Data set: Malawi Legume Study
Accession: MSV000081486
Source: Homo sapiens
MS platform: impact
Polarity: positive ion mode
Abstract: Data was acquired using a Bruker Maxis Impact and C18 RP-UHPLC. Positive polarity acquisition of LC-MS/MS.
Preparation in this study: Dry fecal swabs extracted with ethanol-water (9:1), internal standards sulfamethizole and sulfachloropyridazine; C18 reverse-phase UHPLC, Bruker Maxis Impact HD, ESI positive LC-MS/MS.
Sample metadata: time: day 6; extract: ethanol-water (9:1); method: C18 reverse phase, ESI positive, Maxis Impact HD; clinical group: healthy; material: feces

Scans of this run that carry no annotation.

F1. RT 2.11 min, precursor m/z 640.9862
602.018: 100
640.995: 88
331.954: 40
539.990: 37
572.849: 31
591.102: 29
415.978: 28
327.105: 27
352.086: 24
491.129: 24
285.861: 22
308.087: 22
127.000: 22
521.988: 21

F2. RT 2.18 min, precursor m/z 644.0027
644.009: 100
641.002: 14
540.011: 7
602.034: 6
582.037: 6
250.916: 5
499.203: 5
601.898: 5
141.101: 5
414.917: 5
265.924: 5
386.027: 5
392.235: 5
312.948: 4

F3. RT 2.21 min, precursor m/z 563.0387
293.013: 100
363.015: 18
294.020: 10
295.017: 10
396.001: 8
271.034: 8
156.003: 8
367.875: 8
426.048: 6
138.004: 6
377.909: 6
422.949: 6
528.222: 5
326.988: 5

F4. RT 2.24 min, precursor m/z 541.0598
271.032: 100
156.010: 53
272.036: 23
273.034: 13
112.042: 7
394.237: 7
192.098: 7
108.966: 6
333.056: 6
448.257: 6
270.968: 6
368.212: 6
520.461: 6
367.888: 5

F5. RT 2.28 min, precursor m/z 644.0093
644.011: 100
641.003: 15
641.505: 5
571.282: 4
218.132: 3
305.958: 3
345.010: 3
569.227: 3
249.005: 3
297.997: 3
566.669: 3
486.065: 3
592.229: 3
145.102: 3

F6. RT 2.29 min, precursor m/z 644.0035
644.011: 100
641.009: 15
602.028: 10
622.039: 7
641.507: 5
405.864: 4
240.108: 4
637.990: 4
455.990: 4
304.219: 4
373.960: 4
596.175: 4
163.089: 4
350.195: 4

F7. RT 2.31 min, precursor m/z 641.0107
641.003: 100
602.020: 53
518.001: 28
235.981: 26
310.894: 25
394.113: 25
98.938: 23
167.068: 22
130.084: 22
154.803: 22
290.004: 22
389.029: 22
521.083: 22
455.488: 21

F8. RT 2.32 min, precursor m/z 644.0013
644.009: 100
641.009: 16
602.020: 6
602.250: 5
603.022: 4
268.987: 4
494.658: 4
582.024: 4
353.956: 4
352.927: 4
409.828: 3
123.996: 3
188.995: 3
241.952: 3

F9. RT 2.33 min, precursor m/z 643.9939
602.017: 100
641.001: 64
603.016: 56
641.504: 47
328.056: 35
190.948: 34
420.993: 34
611.700: 33
468.108: 32
601.931: 32
171.958: 31
641.236: 30
357.805: 29
598.940: 29

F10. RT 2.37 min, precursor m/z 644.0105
644.009: 100
602.025: 14
641.011: 12
641.494: 9
353.074: 8
642.007: 8
214.034: 7
498.003: 7
540.007: 5
485.921: 5
500.358: 5
555.905: 5
456.968: 5
348.985: 5

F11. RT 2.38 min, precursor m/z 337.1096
337.107: 100
159.091: 16
132.079: 12
335.191: 11
304.909: 11
267.110: 9
201.006: 8
86.095: 8
181.097: 8
240.869: 8
137.981: 8
243.026: 7
335.164: 7
156.081: 7

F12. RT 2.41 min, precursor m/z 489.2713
489.275: 100
279.133: 69
376.186: 49
211.147: 32
183.149: 25
377.196: 22
487.212: 15
376.217: 12
376.121: 11
211.112: 10
408.254: 9
98.059: 9
147.000: 9
299.090: 9

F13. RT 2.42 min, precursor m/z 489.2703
489.272: 100
279.136: 54
211.142: 44
183.151: 39
377.191: 17
167.121: 14
126.054: 13
119.049: 12
376.196: 11
229.081: 10
408.084: 10
269.841: 9
411.455: 9
147.052: 8

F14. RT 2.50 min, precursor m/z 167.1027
84.959: 100
143.995: 33
125.986: 33
167.103: 19
162.006: 9
144.015: 8
102.963: 6
107.050: 6
125.068: 6
150.061: 6
136.945: 5
155.022: 5
141.020: 5
150.997: 5

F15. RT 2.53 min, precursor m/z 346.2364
187.144: 100
215.133: 19
225.082: 10
273.901: 10
233.154: 9
115.045: 8
117.997: 8
151.033: 7
269.214: 7
317.179: 7
291.015: 7
192.947: 7
201.110: 6
245.194: 6

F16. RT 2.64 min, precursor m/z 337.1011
337.104: 100
313.210: 12
335.169: 8
243.819: 8
335.203: 8
194.902: 8
214.922: 8
335.400: 8
253.213: 7
322.143: 7
335.077: 7
320.696: 7
116.069: 6
255.102: 6

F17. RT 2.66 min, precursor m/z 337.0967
249.101: 100
120.084: 97
107.959: 94
109.024: 83
110.076: 78
325.046: 75
142.122: 72
299.919: 72
311.196: 72
234.950: 69
282.925: 67
331.195: 64
274.009: 61
335.103: 61

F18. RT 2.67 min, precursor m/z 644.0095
644.014: 100
641.009: 17
602.026: 10
603.011: 6
641.488: 6
538.031: 4
640.680: 4
327.082: 4
478.023: 4
614.960: 4
439.038: 4
581.086: 4
85.084: 3
240.924: 3

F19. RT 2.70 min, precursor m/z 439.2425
147.044: 100
292.203: 64
439.242: 63
204.102: 48
205.108: 24
293.206: 19
275.175: 16
148.043: 11
336.895: 10
274.191: 10
326.211: 10
257.185: 9
337.120: 8
351.199: 8

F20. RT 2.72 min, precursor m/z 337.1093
337.107: 100
120.081: 11
247.896: 10
296.198: 10
244.132: 10
294.911: 9
335.230: 9
158.999: 8
318.146: 8
315.852: 8
184.949: 7
236.992: 7
253.118: 7
181.132: 7

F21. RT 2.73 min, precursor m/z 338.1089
338.111: 100
143.112: 32
302.981: 32
291.099: 31
294.033: 30
223.898: 29
230.088: 29
166.056: 28
269.031: 27
307.044: 27
294.265: 26
121.018: 24
275.126: 24
296.948: 23

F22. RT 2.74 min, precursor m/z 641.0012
602.030: 100
641.001: 42
262.093: 30
375.993: 29
116.070: 24
314.802: 24
493.163: 22
622.025: 22
380.950: 21
638.226: 21
330.104: 20
105.056: 19
165.094: 19
348.906: 19

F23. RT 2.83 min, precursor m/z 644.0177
644.008: 100
641.009: 12
602.028: 9
641.499: 7
240.998: 6
274.931: 6
606.244: 6
360.996: 6
294.163: 5
172.097: 5
404.770: 4
632.817: 4
371.962: 4
428.958: 4

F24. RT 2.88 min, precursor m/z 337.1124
185.063: 100
185.116: 93
176.106: 89
232.045: 82
283.052: 73
313.205: 73
266.204: 70
293.879: 68
316.040: 66
182.087: 64
221.931: 64
314.022: 57
76.042: 55
197.067: 55

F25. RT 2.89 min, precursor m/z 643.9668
602.021: 100
641.003: 70
360.156: 67
533.273: 63
535.614: 61
637.981: 57
642.282: 57
157.143: 56
640.956: 54
144.069: 52
288.924: 52
311.161: 50
641.233: 50
379.803: 48

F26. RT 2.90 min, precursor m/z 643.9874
641.016: 100
602.019: 83
641.516: 46
565.951: 43
401.385: 35
318.242: 34
292.903: 30
321.199: 30
582.011: 30
585.874: 30
140.073: 28
310.057: 28
434.208: 28
498.977: 28

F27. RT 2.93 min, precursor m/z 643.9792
641.007: 100
602.021: 88
327.242: 26
563.026: 25
481.243: 24
204.056: 22
603.025: 22
529.965: 21
560.499: 21
571.503: 21
640.948: 21
497.170: 20
116.067: 19
290.941: 19

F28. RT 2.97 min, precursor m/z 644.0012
644.010: 100
641.000: 19
641.503: 15
374.434: 7
603.024: 7
385.778: 7
604.021: 6
227.130: 6
602.031: 5
432.159: 5
488.595: 5
519.927: 5
615.445: 5
241.079: 5

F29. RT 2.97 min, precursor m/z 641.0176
477.705: 100
601.987: 96
536.740: 83
337.397: 77
502.111: 73
459.004: 71
205.121: 69
178.008: 67
338.078: 67
179.118: 65
326.018: 63
327.945: 63
459.979: 63
527.187: 63

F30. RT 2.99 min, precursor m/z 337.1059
337.104: 100
330.214: 13
132.109: 12
240.949: 9
180.932: 9
210.956: 7
231.064: 7
159.012: 7
179.146: 7
272.995: 7
331.220: 7
204.934: 6
304.849: 6
257.089: 6

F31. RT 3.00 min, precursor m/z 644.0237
602.028: 100
641.004: 89
415.059: 33
393.985: 28
340.127: 21
443.854: 19
621.755: 18
374.919: 18
606.289: 18
391.977: 17
430.152: 17
540.004: 17
622.027: 17
640.929: 17

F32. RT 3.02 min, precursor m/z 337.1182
331.198: 100
271.140: 81
120.981: 79
165.010: 70
203.124: 67
100.109: 63
157.087: 56
277.192: 56
96.080: 51
179.037: 51
133.073: 49
237.113: 49
225.959: 47
319.153: 47

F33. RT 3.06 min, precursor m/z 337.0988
211.125: 100
201.005: 88
250.940: 79
299.108: 76
218.065: 71
303.125: 67
296.022: 64
319.316: 64
331.204: 64
168.986: 62
296.184: 62
99.987: 60
299.909: 60
176.941: 57

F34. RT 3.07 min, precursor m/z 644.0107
644.011: 100
641.008: 23
602.022: 12
577.632: 8
626.549: 7
483.964: 7
599.690: 7
308.694: 6
256.139: 5
328.689: 5
577.689: 5
622.025: 5
447.676: 5
491.865: 5

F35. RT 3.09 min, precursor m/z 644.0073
644.011: 100
641.009: 13
603.016: 12
641.500: 11
602.007: 10
424.109: 9
559.962: 6
587.805: 6
566.482: 6
467.933: 5
200.106: 5
543.261: 5
195.112: 5
577.130: 5

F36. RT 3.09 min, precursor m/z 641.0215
602.024: 100
565.136: 50
458.889: 40
188.072: 36
582.032: 36
115.083: 35
535.089: 35
401.072: 34
520.947: 34
206.999: 33
157.098: 31
518.877: 31
559.153: 31
359.126: 30

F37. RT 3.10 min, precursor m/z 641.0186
602.029: 100
558.484: 51
393.153: 49
493.976: 44
511.954: 42
541.645: 41
600.506: 40
152.072: 38
271.002: 38
363.929: 38
524.550: 38
579.562: 38
171.902: 37
518.000: 37

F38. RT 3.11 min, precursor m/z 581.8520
581.853: 100
369.728: 23
409.251: 20
579.349: 16
312.189: 15
427.132: 14
349.180: 13
436.185: 13
211.146: 12
299.172: 12
384.159: 12
86.093: 12
363.241: 12
213.012: 11

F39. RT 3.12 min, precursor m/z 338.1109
338.109: 100
305.122: 36
180.930: 21
219.040: 21
205.121: 20
316.955: 19
232.048: 19
249.010: 18
104.050: 17
312.913: 17
205.885: 16
216.928: 16
257.049: 16
262.985: 16

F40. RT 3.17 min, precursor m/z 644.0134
644.010: 100
602.016: 15
641.013: 14
641.504: 11
373.368: 7
605.870: 6
354.007: 6
356.433: 6
538.000: 6
461.146: 5
495.447: 5
310.059: 5
453.059: 5
527.007: 5

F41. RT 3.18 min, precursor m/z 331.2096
331.211: 100
329.194: 21
149.063: 14
248.933: 12
250.935: 11
287.015: 10
139.039: 9
286.145: 9
290.921: 9
216.102: 8
326.159: 8
205.103: 8
163.036: 8
147.054: 7

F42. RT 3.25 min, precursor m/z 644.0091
644.008: 100
602.022: 16
641.005: 7
483.414: 5
144.962: 5
248.032: 5
641.260: 5
190.908: 5
390.794: 5
548.287: 5
618.469: 5
82.943: 4
486.279: 4
177.048: 4

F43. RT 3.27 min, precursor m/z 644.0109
644.014: 100
641.016: 17
640.980: 10
641.499: 7
212.959: 6
499.747: 5
578.969: 5
635.787: 5
602.038: 5
332.372: 4
368.077: 4
577.198: 4
339.213: 4
487.158: 4

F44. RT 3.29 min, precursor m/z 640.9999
640.994: 100
602.033: 73
270.170: 58
322.856: 47
550.520: 47
373.002: 43
436.010: 43
455.987: 41
495.782: 41
443.016: 40
480.853: 40
556.528: 38
288.994: 37
517.693: 37

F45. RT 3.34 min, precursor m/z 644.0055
644.015: 100
641.004: 21
602.025: 12
320.983: 8
589.115: 7
596.978: 7
641.071: 7
563.231: 7
240.055: 7
556.296: 7
457.901: 6
641.527: 6
572.632: 6
389.343: 6

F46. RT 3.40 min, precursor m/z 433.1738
433.177: 100
184.014: 19
228.993: 12
222.092: 11
293.160: 11
365.020: 11
388.142: 10
120.997: 9
214.902: 9
369.052: 9
180.096: 8
330.102: 8
403.017: 8
411.794: 8

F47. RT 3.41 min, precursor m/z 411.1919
177.054: 100
411.196: 73
265.154: 56
235.146: 42
147.045: 41
145.027: 32
266.167: 11
218.122: 9
119.051: 8
117.031: 7
132.059: 6
173.087: 6
370.162: 6
400.997: 6

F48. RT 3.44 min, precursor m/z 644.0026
644.011: 100
435.887: 13
602.039: 13
403.181: 12
582.029: 12
364.923: 11
127.988: 10
549.113: 9
394.726: 9
524.853: 9
343.227: 8
540.003: 8
377.265: 7
430.099: 7

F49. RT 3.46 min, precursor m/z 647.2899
644.011: 100
647.295: 54
441.087: 54
423.081: 48
381.077: 38
497.080: 36
85.028: 27
363.067: 21
97.028: 20
549.748: 20
645.023: 19
559.096: 18
109.106: 17
425.206: 17

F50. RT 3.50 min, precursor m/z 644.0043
644.007: 100
640.997: 16
602.020: 14
572.232: 12
441.073: 10
409.251: 9
573.439: 9
133.049: 8
389.890: 8
562.010: 8
110.072: 7
578.266: 7
119.049: 7
127.111: 7

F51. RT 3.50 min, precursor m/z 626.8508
624.033: 100
623.029: 72
625.042: 21
541.006: 15
269.939: 12
287.948: 11
331.951: 11
243.943: 10
265.949: 10
414.967: 9
206.968: 8
244.944: 7
455.998: 7
267.934: 7

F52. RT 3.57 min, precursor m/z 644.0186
644.009: 100
641.003: 22
133.088: 13
602.023: 12
577.117: 10
638.314: 9
497.876: 8
299.873: 8
366.819: 7
538.222: 7
191.103: 7
219.077: 7
289.940: 7
636.782: 7

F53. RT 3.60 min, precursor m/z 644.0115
644.014: 100
641.006: 11
538.004: 9
120.081: 9
602.014: 7
625.054: 7
599.972: 6
89.061: 6
601.980: 6
641.355: 6
509.008: 5
535.597: 5
562.181: 5
310.747: 5

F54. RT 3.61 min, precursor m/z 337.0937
264.121: 100
301.237: 98
266.921: 84
277.041: 77
84.084: 73
231.095: 73
263.174: 68
326.667: 66
295.073: 59
313.161: 59
226.962: 57
324.933: 57
111.067: 55
294.143: 55

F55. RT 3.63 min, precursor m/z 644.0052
644.013: 100
602.018: 29
477.994: 8
157.134: 8
347.883: 8
582.093: 8
79.021: 8
354.986: 8
577.078: 8
465.226: 7
542.019: 7
548.252: 7
641.510: 7
446.951: 7

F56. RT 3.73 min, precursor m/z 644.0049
644.011: 100
641.000: 11
602.016: 6
357.242: 5
261.839: 5
279.821: 4
368.199: 4
325.130: 4
522.227: 4
186.962: 4
504.226: 4
183.112: 4
393.982: 4
450.047: 4

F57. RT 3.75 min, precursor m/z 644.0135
644.008: 100
641.003: 14
411.095: 12
641.035: 12
602.007: 11
642.049: 11
457.159: 9
358.955: 9
504.272: 9
593.792: 9
640.699: 9
140.077: 9
476.578: 9
542.141: 9

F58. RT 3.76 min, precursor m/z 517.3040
462.268: 100
480.279: 45
337.246: 23
463.266: 21
126.020: 20
338.251: 17
208.064: 17
199.150: 13
185.100: 11
159.116: 10
117.068: 10
498.296: 10
125.982: 10
319.232: 10

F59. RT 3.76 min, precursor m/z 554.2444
554.246: 100
536.238: 32
165.039: 13
310.061: 13
508.861: 11
500.228: 11
501.223: 10
501.550: 10
217.874: 10
518.210: 10
227.100: 10
487.451: 10
133.089: 9
288.925: 9

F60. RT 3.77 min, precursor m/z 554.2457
554.246: 100
536.237: 17
500.212: 16
221.152: 9
518.228: 7
133.084: 6
446.169: 6
527.013: 6
89.064: 6
533.679: 6
436.983: 5
515.130: 5
80.058: 5
405.000: 5

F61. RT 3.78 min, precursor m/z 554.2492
554.249: 100
536.233: 14
500.215: 14
518.229: 13
89.060: 10
245.123: 7
124.080: 7
337.031: 6
204.033: 6
279.824: 6
537.256: 6
295.872: 6
501.221: 6
499.399: 5

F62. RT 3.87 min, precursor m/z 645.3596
645.355: 100
210.112: 70
298.679: 46
133.086: 45
258.146: 42
587.231: 42
510.582: 38
499.452: 37
166.094: 36
508.100: 36
555.201: 36
636.376: 36
637.964: 36
243.149: 35

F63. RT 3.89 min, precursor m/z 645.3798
147.042: 100
331.186: 48
188.099: 46
185.071: 45
230.118: 43
622.802: 42
219.125: 41
413.769: 40
80.054: 39
107.071: 39
337.207: 37
422.466: 37
137.002: 36
565.887: 36

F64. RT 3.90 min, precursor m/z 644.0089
644.003: 100
641.000: 14
612.083: 12
602.017: 11
133.140: 10
188.103: 10
267.945: 10
216.771: 9
584.430: 9
549.332: 8
498.528: 8
583.486: 8
365.030: 7
601.766: 7

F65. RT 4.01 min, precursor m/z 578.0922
89.060: 100
133.086: 31
177.112: 29
188.105: 22
221.141: 21
199.131: 18
87.042: 16
80.053: 15
155.101: 14
124.078: 14
250.931: 13
146.094: 13
576.568: 13
232.137: 11

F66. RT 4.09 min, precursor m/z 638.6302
461.322: 100
89.060: 59
133.086: 58
177.113: 35
166.087: 22
199.125: 21
462.329: 21
210.117: 20
155.103: 18
254.144: 18
526.812: 16
102.065: 16
221.136: 16
357.440: 13

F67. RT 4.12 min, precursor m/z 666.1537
133.086: 100
89.058: 47
177.111: 43
146.094: 25
155.102: 22
221.140: 21
87.042: 20
622.023: 20
102.069: 15
166.091: 14
80.054: 13
199.134: 13
124.080: 11
265.159: 11

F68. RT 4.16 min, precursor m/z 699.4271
133.085: 100
177.114: 65
89.060: 60
155.102: 42
80.054: 32
87.042: 26
199.122: 22
221.143: 22
124.081: 20
353.221: 20
243.148: 19
644.018: 19
538.255: 19
168.109: 18

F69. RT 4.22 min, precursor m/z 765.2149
133.087: 100
177.113: 99
89.058: 97
168.105: 42
221.137: 38
146.093: 33
87.044: 29
199.129: 28
102.066: 26
117.090: 25
212.135: 25
124.078: 19
265.159: 18
161.119: 16

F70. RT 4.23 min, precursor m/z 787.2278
133.087: 100
177.111: 68
89.059: 56
243.155: 36
221.138: 34
146.094: 24
168.108: 23
155.100: 22
199.128: 22
265.170: 22
190.118: 19
124.081: 15
87.042: 15
309.192: 13

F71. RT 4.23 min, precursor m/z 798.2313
133.085: 100
177.113: 48
89.059: 44
221.139: 32
265.164: 30
102.067: 25
124.080: 24
243.154: 17
87.041: 11
146.092: 10
795.702: 10
199.124: 10
188.103: 9
196.091: 9

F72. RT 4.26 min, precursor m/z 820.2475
133.085: 100
89.059: 77
177.113: 54
221.141: 49
175.096: 39
80.054: 35
243.149: 33
155.102: 29
199.123: 27
102.067: 24
87.042: 23
265.170: 22
117.091: 20
137.064: 17

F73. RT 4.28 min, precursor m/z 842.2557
133.085: 100
89.058: 63
177.112: 44
124.081: 29
243.152: 26
221.139: 26
87.044: 26
117.090: 24
168.109: 23
199.128: 20
265.165: 20
309.192: 15
155.099: 11
146.094: 11

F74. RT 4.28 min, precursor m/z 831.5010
133.085: 100
89.059: 89
177.113: 65
146.093: 34
155.097: 28
199.126: 26
124.082: 23
190.121: 23
221.140: 22
87.042: 20
131.069: 17
309.188: 16
234.147: 15
829.030: 14

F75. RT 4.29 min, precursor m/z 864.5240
133.086: 100
89.058: 67
177.114: 65
221.138: 37
265.168: 37
87.043: 26
199.121: 19
243.154: 18
190.121: 17
146.094: 16
309.189: 16
124.078: 15
168.107: 15
212.137: 15

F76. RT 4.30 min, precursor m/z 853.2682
133.086: 100
89.060: 91
177.111: 78
221.136: 48
265.161: 40
124.080: 34
243.150: 32
146.096: 27
199.124: 27
80.055: 24
117.091: 24
87.042: 22
190.122: 19
765.358: 17

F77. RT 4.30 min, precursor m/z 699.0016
133.086: 100
89.059: 91
177.112: 78
221.139: 43
124.081: 40
155.099: 27
146.093: 25
87.043: 22
199.126: 22
102.067: 22
243.152: 19
168.108: 19
117.090: 16
80.053: 16

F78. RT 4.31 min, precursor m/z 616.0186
133.086: 100
89.059: 96
177.113: 80
188.105: 64
613.179: 63
166.090: 47
124.080: 40
613.343: 38
144.077: 34
221.139: 34
210.117: 32
613.010: 30
613.511: 28
232.130: 27

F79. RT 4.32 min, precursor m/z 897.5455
133.086: 100
89.060: 63
177.111: 58
299.138: 54
243.149: 35
124.082: 26
117.091: 26
221.141: 25
102.068: 22
309.183: 19
113.060: 18
80.056: 18
144.079: 18
273.163: 18

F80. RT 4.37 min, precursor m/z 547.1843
89.058: 100
133.084: 92
124.080: 76
177.110: 63
102.067: 49
155.097: 37
146.091: 35
221.136: 33
80.054: 30
87.042: 25
168.105: 17
199.122: 13
243.147: 12
144.077: 12

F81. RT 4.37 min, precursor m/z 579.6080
133.084: 100
89.058: 76
177.110: 65
102.066: 44
146.092: 42
124.080: 40
80.054: 29
221.136: 27
166.088: 24
155.097: 23
144.075: 22
168.105: 18
232.128: 17
175.089: 17

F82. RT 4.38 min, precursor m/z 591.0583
133.085: 100
89.059: 81
177.112: 54
124.080: 40
102.066: 34
146.093: 27
80.053: 25
188.103: 23
221.137: 20
144.076: 19
166.089: 18
155.098: 16
199.126: 15
168.108: 15

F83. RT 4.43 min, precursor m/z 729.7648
89.059: 100
133.085: 80
177.111: 64
168.108: 37
188.104: 35
155.102: 34
199.125: 32
190.121: 32
166.085: 31
232.133: 24
185.795: 20
131.069: 20
212.134: 19
146.093: 19

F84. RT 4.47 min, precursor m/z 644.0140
644.009: 100
133.086: 55
177.114: 44
102.066: 26
89.058: 26
265.164: 25
221.139: 18
166.092: 17
602.028: 16
232.133: 16
168.107: 16
641.997: 16
199.122: 15
80.055: 15

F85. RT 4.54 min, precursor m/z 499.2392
499.236: 100
279.058: 41
453.251: 20
219.018: 19
423.085: 17
191.035: 17
356.266: 15
497.078: 14
441.090: 14
355.267: 14
313.279: 13
433.226: 13
182.067: 12
465.247: 12

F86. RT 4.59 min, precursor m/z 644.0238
177.112: 100
313.178: 61
80.055: 53
534.603: 49
583.069: 49
241.120: 46
510.691: 44
116.069: 43
613.216: 43
329.959: 39
602.009: 39
177.034: 38
221.119: 38
156.115: 37

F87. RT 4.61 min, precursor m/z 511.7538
500.246: 100
500.746: 73
501.255: 25
481.087: 16
279.036: 9
335.031: 7
425.094: 6
185.012: 6
189.008: 6
280.042: 6
135.116: 5
501.755: 5
237.031: 5
229.189: 4

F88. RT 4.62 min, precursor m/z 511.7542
500.246: 100
500.749: 41
481.089: 20
501.254: 18
279.039: 13
491.251: 11
511.752: 9
501.748: 9
121.099: 7
261.034: 6
173.134: 5
491.742: 5
280.062: 4
482.094: 4

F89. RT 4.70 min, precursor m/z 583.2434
297.128: 100
298.125: 49
238.110: 30
488.296: 29
209.109: 24
177.051: 21
418.090: 21
439.733: 20
155.095: 19
452.229: 19
513.206: 18
299.142: 17
177.105: 17
215.188: 17

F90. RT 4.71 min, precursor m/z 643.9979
641.931: 100
80.053: 97
365.969: 92
548.139: 92
512.784: 90
243.121: 87
606.985: 87
133.087: 85
130.093: 82
459.869: 82
545.290: 82
591.028: 82
421.036: 79
504.249: 79

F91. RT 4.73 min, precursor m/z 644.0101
644.010: 100
591.786: 12
280.185: 11
267.728: 11
590.442: 11
429.294: 11
602.029: 10
641.015: 10
133.080: 10
359.853: 10
167.109: 10
469.717: 10
563.542: 10
640.762: 10
